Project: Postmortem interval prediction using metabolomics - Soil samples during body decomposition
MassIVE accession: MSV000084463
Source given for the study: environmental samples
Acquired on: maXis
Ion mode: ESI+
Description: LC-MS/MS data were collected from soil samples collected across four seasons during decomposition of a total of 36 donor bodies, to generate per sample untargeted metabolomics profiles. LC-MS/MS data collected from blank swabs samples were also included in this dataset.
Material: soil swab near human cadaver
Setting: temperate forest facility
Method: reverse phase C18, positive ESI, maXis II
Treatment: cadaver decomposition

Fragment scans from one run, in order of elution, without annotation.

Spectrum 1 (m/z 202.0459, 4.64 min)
M/Z	RA %
165.129	11.0
193.051	7.7
202.049	100.0

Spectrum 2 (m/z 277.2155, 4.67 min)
M/Z	RA %
109.058	46.3
123.059	39.7
123.116	38.2
135.105	67.7
154.998	27.9
155.085	44.8
163.058	24.3
176.146	54.4
179.143	30.1
185.133	29.4
190.165	29.4
201.148	34.6
202.088	29.4
207.142	31.6
215.013	39.7
219.121	25.7
233.145	54.4
234.119	32.3
241.205	49.3
259.202	100.0
261.166	24.3
275.279	92.6

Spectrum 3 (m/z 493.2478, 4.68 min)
M/Z	RA %
123.044	10.2
127.102	9.7
175.143	9.4
185.124	11.3
203.067	9.5
238.082	9.2
247.139	9.4
249.101	27.0
250.111	11.3
258.114	9.7
267.128	10.3
289.150	16.1
305.133	15.6
321.174	10.8
351.263	18.9
360.234	11.3
491.224	9.5
491.268	26.1
491.294	18.8
491.331	11.8
491.366	12.1
493.240	100.0

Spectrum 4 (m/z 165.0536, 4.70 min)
M/Z	RA %
82.061	8.0
105.024	13.1
121.022	15.7
124.086	23.7
133.076	16.3
143.965	15.1
147.092	15.4
165.052	100.0

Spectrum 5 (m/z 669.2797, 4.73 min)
M/Z	RA %
169.099	17.7
209.138	18.0
227.135	51.2
228.144	19.3
337.060	22.3
337.103	100.0
338.081	35.1
353.098	33.5
353.187	24.1
354.110	20.5
355.172	22.1
489.193	27.4
489.223	33.3
549.218	53.1
550.240	21.6
609.187	19.3
609.219	27.1
609.254	61.7
610.172	24.1
610.226	46.5
611.262	19.3
667.324	20.3

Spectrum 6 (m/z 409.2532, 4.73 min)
M/Z	RA %
123.095	10.6
123.121	14.5
137.099	14.9
149.030	11.4
161.064	19.1
193.070	11.4
209.082	10.8
210.093	15.9
242.108	10.6
251.073	10.2
251.096	10.0
267.137	9.8
285.123	10.2
300.150	10.0
308.120	11.0
339.215	22.9
371.265	11.6
389.196	12.5
393.266	11.8
395.246	12.2
407.238	73.5
409.250	100.0

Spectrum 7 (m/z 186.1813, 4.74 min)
M/Z	RA %
122.102	7.1
149.129	6.2
163.021	8.7
167.011	8.0
167.137	15.7
186.184	100.0

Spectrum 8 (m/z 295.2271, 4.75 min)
M/Z	RA %
100.049	30.4
107.087	52.9
119.066	24.6
124.041	32.9
163.114	28.8
171.106	29.2
176.153	27.1
181.110	27.1
215.161	25.4
223.122	31.7
229.062	31.7
255.050	26.2
259.211	27.1
260.206	29.6
267.059	35.8
277.185	51.3
277.213	100.0
278.170	28.3
279.226	78.3
293.144	25.8
293.187	31.2
293.207	30.8

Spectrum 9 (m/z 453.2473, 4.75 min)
M/Z	RA %
109.095	6.5
126.096	7.2
130.078	8.3
163.077	6.6
165.101	9.8
175.145	7.7
184.097	8.1
187.024	11.3
210.101	7.5
214.091	7.7
215.114	7.0
230.129	6.8
269.133	8.8
279.163	7.7
299.160	12.5
315.202	6.7
317.157	6.3
336.177	7.6
423.199	6.7
451.127	9.9
451.260	32.5
453.250	100.0

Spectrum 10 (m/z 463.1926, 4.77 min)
M/Z	RA %
123.043	2.8
124.066	3.2
149.052	2.8
167.104	2.9
207.104	2.6
233.079	3.8
251.074	2.5
279.110	3.4
289.158	3.0
304.120	3.0
306.165	3.0
347.112	12.2
356.153	3.3
357.080	3.6
373.297	4.0
405.169	3.2
415.133	2.6
426.292	3.7
427.234	2.5
427.285	3.7
461.250	7.4
463.193	100.0

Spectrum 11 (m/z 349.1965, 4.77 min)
M/Z	RA %
105.033	9.3
109.028	6.7
120.085	5.9
123.123	7.4
137.114	8.2
139.106	5.0
146.060	9.3
183.034	5.9
187.073	11.2
191.105	9.2
193.119	4.7
209.087	5.7
217.181	4.7
263.074	5.0
304.268	5.8
306.234	5.2
307.260	5.3
311.255	5.4
312.204	5.3
347.119	4.9
347.186	32.0
349.193	100.0

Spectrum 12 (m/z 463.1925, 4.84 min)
M/Z	RA %
77.035	6.2
99.050	6.1
163.107	5.0
191.115	4.6
209.153	6.1
223.183	5.2
229.077	5.4
233.077	4.3
243.081	11.8
255.184	5.9
285.177	4.7
289.153	6.6
333.183	4.4
335.146	4.5
341.178	8.1
347.117	8.4
398.221	5.2
433.202	5.0
461.214	10.4
461.285	5.4
461.341	5.7
463.192	100.0

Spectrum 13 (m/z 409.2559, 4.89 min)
M/Z	RA %
99.043	5.8
105.021	5.3
109.065	4.8
135.070	5.1
151.097	5.1
171.147	6.0
179.040	5.2
185.038	4.7
203.181	4.7
211.065	6.2
227.128	6.5
237.141	6.8
264.932	5.3
295.141	5.5
349.145	6.2
355.212	6.1
390.211	7.6
392.245	5.5
393.259	7.2
407.055	4.8
407.235	22.2
409.254	100.0

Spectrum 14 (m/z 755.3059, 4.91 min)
M/Z	RA %
169.101	3.0
199.118	3.1
253.158	9.2
254.160	3.1
315.188	3.4
327.196	2.9
335.151	4.9
409.249	4.0
455.191	2.7
515.222	3.7
575.214	3.6
575.265	3.2
635.194	2.9
635.228	3.9
635.266	7.7
636.275	4.4
695.287	15.3
696.259	6.7
696.300	5.8
697.272	3.4
753.385	3.3
755.307	100.0

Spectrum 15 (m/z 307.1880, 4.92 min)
M/Z	RA %
129.046	59.2
169.090	63.3
171.063	56.1
177.013	58.2
181.072	39.8
191.112	34.7
193.126	27.6
211.053	60.2
212.181	12.3
219.161	41.8
223.078	17.4
249.144	42.9
264.195	65.3
288.233	61.3
289.181	64.3
291.055	50.0
291.196	51.0
305.167	31.6
305.214	100.0

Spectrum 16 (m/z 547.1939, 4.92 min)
M/Z	RA %
159.038	4.1
165.101	3.7
213.112	3.2
221.083	4.1
233.077	20.3
234.076	5.1
235.061	4.5
245.092	3.5
255.115	3.2
265.218	4.1
299.704	3.5
335.071	5.1
335.103	3.7
335.188	5.2
337.041	6.5
337.101	100.0
337.234	7.1
338.109	14.1
339.097	3.6
339.256	3.8
545.282	3.9
545.331	11.1

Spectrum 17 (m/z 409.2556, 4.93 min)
M/Z	RA %
99.038	3.0
108.043	3.9
126.048	5.3
165.084	3.8
165.137	3.7
191.093	3.0
204.116	3.0
217.132	3.3
239.130	3.2
296.157	4.0
315.189	4.0
316.197	3.3
320.155	3.0
339.197	4.1
349.203	3.0
351.161	3.0
371.258	4.0
375.288	4.0
393.275	4.2
407.171	6.6
407.224	8.7
409.254	100.0

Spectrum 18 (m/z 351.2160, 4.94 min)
M/Z	RA %
85.099	9.8
141.082	4.6
147.109	7.6
165.075	4.5
205.124	6.7
229.082	5.3
233.146	9.8
249.212	4.8
269.181	5.3
275.088	4.6
277.199	6.2
291.180	4.9
292.226	4.8
297.134	6.3
305.223	4.9
307.201	6.8
309.985	7.8
335.212	4.7
348.417	5.1
349.121	6.4
349.195	20.3
351.214	100.0

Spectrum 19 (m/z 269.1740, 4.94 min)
M/Z	RA %
101.024	77.2
113.058	53.3
131.061	63.0
149.058	35.9
159.111	30.4
161.093	77.2
164.069	42.4
167.098	55.4
171.138	43.5
174.941	64.1
177.124	53.3
178.072	66.3
193.109	58.7
207.184	40.2
224.226	17.4
229.082	73.9
229.210	42.4
232.067	44.6
245.063	44.6
251.135	35.9
251.178	100.0
267.162	59.8

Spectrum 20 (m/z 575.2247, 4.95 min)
M/Z	RA %
175.089	4.6
217.148	5.8
229.912	4.6
233.079	6.8
251.170	5.3
261.109	55.5
262.113	10.6
300.121	5.2
310.198	4.9
335.215	5.8
337.100	100.0
337.236	5.2
338.037	4.5
338.107	14.2
339.099	6.2
361.181	5.3
365.135	91.2
366.137	6.8
419.208	4.7
557.317	5.7
573.263	5.4
573.314	12.3

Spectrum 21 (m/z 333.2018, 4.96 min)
M/Z	RA %
105.037	18.4
141.091	7.0
148.937	7.4
149.057	90.0
150.058	23.2
159.091	11.7
173.115	10.9
197.112	7.0
205.088	8.0
215.128	7.6
216.112	8.3
234.232	7.9
235.203	8.2
239.103	9.3
245.061	7.3
261.057	7.3
262.161	7.6
278.217	7.4
280.217	16.1
317.168	7.7
331.125	7.4
333.200	100.0

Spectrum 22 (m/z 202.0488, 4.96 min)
M/Z	RA %
98.980	100.0
157.096	56.8
185.121	71.6

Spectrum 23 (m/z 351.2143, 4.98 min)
M/Z	RA %
93.070	65.9
111.108	48.8
127.995	31.7
149.060	31.7
163.143	34.2
233.112	39.0
233.152	38.2
234.004	31.7
237.114	41.5
241.139	49.6
249.142	33.3
265.132	66.7
273.176	44.7
279.157	48.0
315.165	34.2
317.220	76.5
333.252	33.3
333.308	53.7
335.207	43.1
345.028	38.2
349.128	45.6
349.187	100.0

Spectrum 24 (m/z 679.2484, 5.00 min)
M/Z	RA %
335.199	7.3
337.104	44.4
338.104	8.5
353.184	3.3
365.045	4.1
365.134	100.0
365.188	4.0
366.141	26.1
367.135	5.9
367.247	3.4

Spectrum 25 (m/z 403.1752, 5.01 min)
M/Z	RA %
95.080	10.4
97.065	11.6
141.096	12.9
163.065	16.7
165.085	9.9
189.163	12.9
207.139	9.7
214.042	11.4
223.060	11.2
225.054	12.5
229.145	16.5
230.150	18.2
233.084	11.0
241.116	12.7
242.250	17.6
245.161	12.7
247.037	12.3
261.007	11.9
359.217	11.0
367.157	13.5
401.188	12.9
403.170	100.0

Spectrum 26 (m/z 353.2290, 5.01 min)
M/Z	RA %
96.088	10.4
99.049	11.8
125.029	21.5
137.060	10.6
147.070	10.2
149.091	12.4
165.097	12.6
167.066	16.5
173.139	11.8
181.113	20.5
193.122	17.1
221.101	11.0
234.159	10.8
241.201	13.2
316.166	12.4
322.128	11.8
324.057	13.0
334.186	12.6
351.088	10.4
351.178	13.0
351.220	67.5
353.229	100.0

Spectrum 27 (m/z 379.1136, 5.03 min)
M/Z	RA %
125.099	57.0
150.033	65.1
183.098	57.0
208.206	61.6
210.114	65.1
213.142	61.6
217.116	48.8
232.999	55.8
235.161	51.1
237.117	63.9
240.244	52.3
245.109	54.6
271.045	57.0
276.121	54.6
277.201	58.1
335.218	100.0
347.170	58.1
357.179	63.9
359.206	55.8
371.187	52.3
377.220	73.3
377.252	90.7

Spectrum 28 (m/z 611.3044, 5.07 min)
M/Z	RA %
169.072	9.9
211.080	9.6
251.119	10.0
261.096	10.0
265.143	12.2
267.127	16.4
267.158	11.0
337.101	21.2
338.111	11.6
338.276	10.0
341.152	10.0
353.227	15.1
365.140	27.5
393.182	11.7
415.189	10.7
423.204	9.4
438.222	12.5
476.283	10.8
552.328	10.0
609.292	15.7
609.322	15.2
611.311	100.0

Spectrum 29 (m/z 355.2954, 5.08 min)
M/Z	RA %
91.055	16.0
105.037	22.5
117.059	14.5
143.104	16.2
147.112	16.5
149.098	18.5
153.134	23.1
185.207	18.2
197.118	15.7
207.136	17.7
213.108	16.8
219.209	14.8
237.107	15.1
250.253	28.5
251.242	14.8
277.205	18.5
309.284	23.4
313.281	80.6
314.300	15.1
337.188	23.1
353.208	100.0
355.292	69.2

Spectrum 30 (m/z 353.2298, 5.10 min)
M/Z	RA %
111.045	7.5
123.101	7.1
127.102	9.0
163.068	10.5
165.069	7.4
185.119	7.4
195.080	7.6
207.089	8.7
207.131	13.5
209.075	12.7
234.123	9.0
237.110	38.4
243.077	8.4
277.202	9.0
291.228	9.5
305.175	7.6
335.219	9.1
351.111	9.9
351.155	10.5
351.207	33.1
351.247	10.1
353.225	100.0

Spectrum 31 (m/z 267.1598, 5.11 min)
M/Z	RA %
97.066	73.3
113.046	73.3
123.119	70.0
149.031	57.8
153.086	50.0
185.148	43.3
203.110	33.3
216.794	18.9
221.109	63.3
239.138	71.1
248.212	46.6
249.152	77.8
251.164	50.0
251.182	48.9
255.087	100.0
261.075	40.0
265.147	47.8

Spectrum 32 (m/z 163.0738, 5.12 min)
M/Z	RA %
105.034	56.5
105.879	5.9
106.037	13.9
136.954	5.9
163.073	100.0

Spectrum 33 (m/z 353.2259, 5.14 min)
M/Z	RA %
83.050	9.1
95.086	18.9
187.148	9.4
207.176	10.1
224.095	11.2
237.110	28.1
250.227	9.9
259.187	13.0
268.080	12.5
277.156	9.6
284.302	9.3
304.196	9.3
305.203	11.4
326.120	10.1
335.252	13.0
336.175	10.9
336.222	9.9
351.132	14.1
351.172	16.6
351.210	100.0
351.251	30.2
351.304	11.5

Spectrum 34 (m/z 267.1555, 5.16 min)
M/Z	RA %
81.070	12.0
95.085	14.0
99.034	13.5
113.060	18.3
125.093	15.5
139.113	22.6
165.132	19.2
167.066	13.2
167.092	12.6
167.130	16.9
168.106	19.5
215.059	12.9
215.192	10.3
221.162	11.2
236.164	16.6
248.166	21.8
249.082	11.2
251.197	20.6
262.078	18.9
263.058	10.0
265.201	11.2
267.154	100.0

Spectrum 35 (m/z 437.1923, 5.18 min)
M/Z	RA %
105.075	28.4
147.080	28.9
165.088	33.3
183.086	31.1
195.003	32.2
209.123	27.8
223.152	32.2
230.131	40.0
233.066	31.7
247.146	31.7
256.036	28.4
261.146	27.8
268.172	28.9
307.243	27.8
337.193	30.6
410.142	34.5
416.154	38.3
421.149	28.9
423.213	36.1
435.071	28.9
435.150	60.6
435.248	100.0

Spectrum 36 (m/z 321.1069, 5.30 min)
M/Z	RA %
119.090	32.9
147.113	25.6
159.120	25.6
169.100	37.2
171.140	22.0
173.143	43.3
176.086	50.6
179.055	19.5
179.098	17.7
187.151	27.4
201.082	30.5
216.183	31.7
245.139	26.2
283.306	39.0
291.179	22.6
295.076	33.6
295.170	26.8
305.139	17.1
308.148	19.5
318.057	17.1
319.220	30.5
319.279	100.0

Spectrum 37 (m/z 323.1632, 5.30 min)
M/Z	RA %
95.082	37.3
149.093	30.8
163.070	26.5
171.101	34.1
174.096	48.1
175.073	34.6
179.137	31.9
189.087	31.3
189.117	31.3
194.111	37.3
202.090	25.9
205.117	27.6
206.092	29.7
209.118	28.6
237.156	27.0
293.221	33.0
307.188	24.9
308.181	25.4
321.055	65.9
321.107	100.0
321.190	53.0
321.207	54.6

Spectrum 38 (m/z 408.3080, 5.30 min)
M/Z	RA %
93.052	10.7
93.069	10.9
94.066	12.2
97.026	10.3
126.057	40.1
148.061	12.6
153.075	13.7
155.134	11.4
231.130	10.7
237.154	11.4
243.048	9.8
258.000	12.8
261.194	10.5
269.153	10.9
274.990	9.9
315.162	11.8
349.149	13.3
360.292	10.3
363.216	9.9
379.209	12.6
406.249	11.1
408.307	100.0

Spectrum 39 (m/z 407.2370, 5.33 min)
M/Z	RA %
126.047	9.4
131.073	9.1
149.062	14.2
155.100	9.1
165.091	10.6
167.114	10.4
187.148	11.1
210.097	8.3
211.095	9.1
215.162	8.8
225.134	9.8
249.066	12.2
250.153	10.1
296.219	8.3
320.210	11.9
323.017	9.1
349.227	14.7
369.304	10.9
405.160	10.1
405.213	25.7
405.248	27.0
407.237	100.0

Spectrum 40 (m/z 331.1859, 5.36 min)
M/Z	RA %
99.084	7.0
105.025	5.8
125.078	5.7
135.036	7.3
149.008	7.7
149.058	100.0
149.125	5.9
150.059	8.7
173.107	7.8
199.096	7.4
213.147	7.7
220.062	6.1
241.185	7.5
251.169	6.3
269.244	5.6
273.235	5.3
293.213	6.7
311.217	12.1
313.172	8.6
315.158	5.9
329.159	6.1
331.182	56.0

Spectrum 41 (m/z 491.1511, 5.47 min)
M/Z	RA %
105.033	26.6
149.059	37.9
150.069	6.4
160.991	10.0
197.011	11.3
211.141	5.4
215.024	8.6
267.054	8.3
285.069	13.8
293.203	5.4
327.067	5.3
334.093	100.0
335.097	5.2
335.176	6.5
371.079	20.8
372.083	7.5
389.019	5.3
389.068	13.3
389.095	10.1
475.111	36.6
476.108	17.4
477.124	8.8

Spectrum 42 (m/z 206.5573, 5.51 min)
M/Z	RA %
91.054	94.1
99.067	75.0
105.010	63.2
105.037	97.1
105.915	70.6
160.982	83.8
166.831	17.7
178.110	100.0
196.985	60.3
197.012	73.5

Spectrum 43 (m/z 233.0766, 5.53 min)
M/Z	RA %
95.082	3.5
121.068	2.7
128.998	2.0
136.086	4.6
151.098	2.1
217.198	7.5
233.076	100.0

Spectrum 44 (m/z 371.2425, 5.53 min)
M/Z	RA %
95.085	4.5
97.093	8.1
111.077	4.2
125.085	6.8
127.110	9.2
175.125	4.2
185.148	6.2
189.081	4.2
189.112	15.1
193.084	5.1
227.072	4.3
227.125	8.2
245.233	4.2
259.063	4.9
313.161	4.4
317.212	4.5
333.186	4.4
353.237	4.6
355.238	5.5
356.213	4.5
369.265	5.8
371.243	100.0

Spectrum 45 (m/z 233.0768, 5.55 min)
M/Z	RA %
218.254	8.3
227.029	5.4
229.115	3.9
233.074	100.0

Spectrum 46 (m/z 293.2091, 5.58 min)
M/Z	RA %
95.052	43.3
95.086	17.3
109.067	18.3
117.063	21.8
123.090	20.8
143.103	20.8
149.099	19.4
151.119	28.0
177.113	17.7
179.102	16.6
179.142	100.0
189.112	17.3
189.128	30.8
195.087	19.0
211.124	19.4
211.156	21.5
223.130	35.7
248.205	17.3
275.204	51.9
277.214	54.7
291.139	19.7
291.181	36.7

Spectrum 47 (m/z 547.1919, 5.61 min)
M/Z	RA %
141.088	3.2
233.075	14.9
237.105	3.2
333.212	5.2
337.102	100.0
338.018	3.6
338.107	21.7
339.123	3.6
424.149	3.0
545.173	14.7
545.341	6.7
545.387	3.3

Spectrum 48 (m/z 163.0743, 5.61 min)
M/Z	RA %
105.037	57.4
163.076	100.0

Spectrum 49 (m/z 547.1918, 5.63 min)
M/Z	RA %
233.075	15.9
261.110	5.6
291.146	3.0
335.225	3.1
336.989	4.1
337.033	4.9
337.104	100.0
337.238	3.5
338.107	16.5
338.221	3.2
375.187	3.1
529.334	3.5
545.109	6.3
545.177	17.1
545.311	5.4
545.332	5.8
545.368	4.6

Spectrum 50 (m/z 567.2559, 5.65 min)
M/Z	RA %
253.137	6.3
261.106	3.6
337.103	100.0
337.235	10.2
338.104	25.2
338.240	3.5
339.107	5.1
340.102	3.1
551.297	3.6
565.338	5.6

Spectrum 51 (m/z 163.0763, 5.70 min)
M/Z	RA %
105.014	15.4
105.035	19.2
119.058	3.7
120.026	10.5
163.077	100.0

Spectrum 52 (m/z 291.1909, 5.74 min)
M/Z	RA %
99.078	3.4
125.087	2.5
150.059	2.9
151.112	3.2
163.101	3.6
175.112	2.6
193.128	4.7
194.128	3.0
213.070	2.3
215.026	2.5
219.211	3.1
223.211	2.6
237.218	2.2
242.040	3.3
247.176	2.1
247.213	2.2
263.079	2.2
265.229	3.8
274.208	2.6
275.206	3.6
289.175	2.4
291.190	100.0

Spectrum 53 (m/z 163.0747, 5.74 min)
M/Z	RA %
105.035	20.6
115.051	8.8
119.047	11.2
163.072	100.0

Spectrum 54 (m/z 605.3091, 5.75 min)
M/Z	RA %
227.122	3.7
254.197	3.0
267.154	3.2
289.139	6.0
291.193	11.7
295.149	3.4
332.141	4.0
334.202	3.0
337.103	100.0
338.109	20.3
365.094	4.2
365.141	10.5
395.273	3.4

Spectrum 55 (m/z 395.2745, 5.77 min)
M/Z	RA %
101.062	4.0
105.043	6.9
136.978	5.4
158.100	5.0
223.099	4.2
244.172	4.8
245.079	13.4
261.220	5.5
262.218	4.7
303.225	5.0
304.231	4.3
308.221	4.5
359.284	3.7
371.213	4.5
378.270	4.7
378.287	5.0
385.174	3.7
393.140	8.1
393.202	6.8
393.260	13.2
393.330	4.5
395.277	100.0

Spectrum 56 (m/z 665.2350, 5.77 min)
M/Z	RA %
303.243	3.4
334.854	3.4
335.224	3.6
337.105	100.0
337.190	4.0
337.241	3.6
338.109	22.5
351.075	13.0
351.116	71.1
351.186	5.6
352.121	16.3
353.176	3.8
353.241	4.3
395.273	6.4
446.280	3.0
663.341	3.1
663.437	11.2

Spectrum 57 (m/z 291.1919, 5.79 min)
M/Z	RA %
125.093	5.2
141.094	7.7
177.018	4.8
179.106	5.9
179.137	6.7
191.111	5.1
193.106	5.1
203.146	4.7
207.061	4.6
215.003	3.5
253.102	3.6
255.211	5.3
256.138	3.5
257.195	3.5
265.012	5.3
265.205	4.0
275.163	5.2
275.201	6.6
289.115	8.7
289.140	4.2
289.211	4.2
291.191	100.0

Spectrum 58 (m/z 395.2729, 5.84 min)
M/Z	RA %
85.027	5.2
115.040	6.5
117.091	5.6
125.102	5.9
149.025	6.6
149.063	10.7
158.076	6.8
195.102	7.6
221.070	5.2
221.114	7.3
254.140	6.2
265.196	5.3
321.171	6.7
343.180	5.8
349.323	7.9
351.169	8.1
359.214	5.9
375.246	5.9
378.287	7.5
393.133	6.1
393.254	6.7
395.271	100.0

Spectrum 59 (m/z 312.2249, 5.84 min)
M/Z	RA %
127.079	11.5
128.115	10.0
149.053	34.5
154.062	9.5
155.099	12.1
167.094	15.8
169.106	12.1
169.126	10.6
171.106	14.0
175.146	10.6
179.091	12.4
183.141	11.3
186.184	9.5
247.200	45.8
248.209	19.3
267.228	19.5
275.200	30.7
277.220	14.6
293.210	100.0
294.214	26.8
295.217	15.8
310.208	21.4

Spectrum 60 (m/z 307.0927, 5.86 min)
M/Z	RA %
95.046	59.3
105.029	45.4
149.059	89.9
163.066	53.7
179.034	53.7
231.134	48.2
242.166	48.2
245.205	76.9
249.187	54.6
265.181	48.2
267.080	53.7
271.165	57.4
273.229	45.4
275.176	41.7
277.202	42.6
288.201	38.9
289.235	38.9
291.141	41.7
291.199	46.3
292.132	46.3
305.211	100.0
305.298	39.8

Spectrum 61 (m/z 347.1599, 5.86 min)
M/Z	RA %
112.097	4.6
151.075	3.6
163.084	3.6
180.071	4.5
198.108	4.2
209.039	5.0
211.118	3.1
235.034	12.3
235.210	4.5
247.168	3.4
260.183	4.6
282.244	5.1
287.162	4.2
291.105	5.6
313.156	5.6
325.160	5.1
327.210	3.7
328.314	3.4
345.090	4.9
345.167	8.0
345.232	4.7
347.160	100.0

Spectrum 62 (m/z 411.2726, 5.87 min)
M/Z	RA %
96.020	7.5
97.024	7.5
109.061	6.7
157.037	8.7
166.177	6.8
169.044	19.5
177.079	6.5
178.128	6.3
184.078	5.7
187.113	7.2
211.090	5.6
241.102	9.2
242.085	5.9
253.196	6.0
295.156	35.6
296.157	11.7
391.337	5.7
393.361	8.7
409.187	5.3
409.219	7.3
409.276	8.0
411.269	100.0

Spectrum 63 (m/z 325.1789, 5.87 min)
M/Z	RA %
138.979	13.2
141.129	13.4
151.115	19.9
156.987	51.6
161.129	15.3
181.049	12.0
191.144	14.6
209.052	15.7
211.111	15.1
213.052	87.5
214.007	11.6
225.189	13.9
231.091	22.9
254.246	13.4
259.147	15.5
269.113	100.0
285.123	15.3
307.251	19.7
313.265	11.8
323.191	14.8
323.215	14.4
323.240	19.9
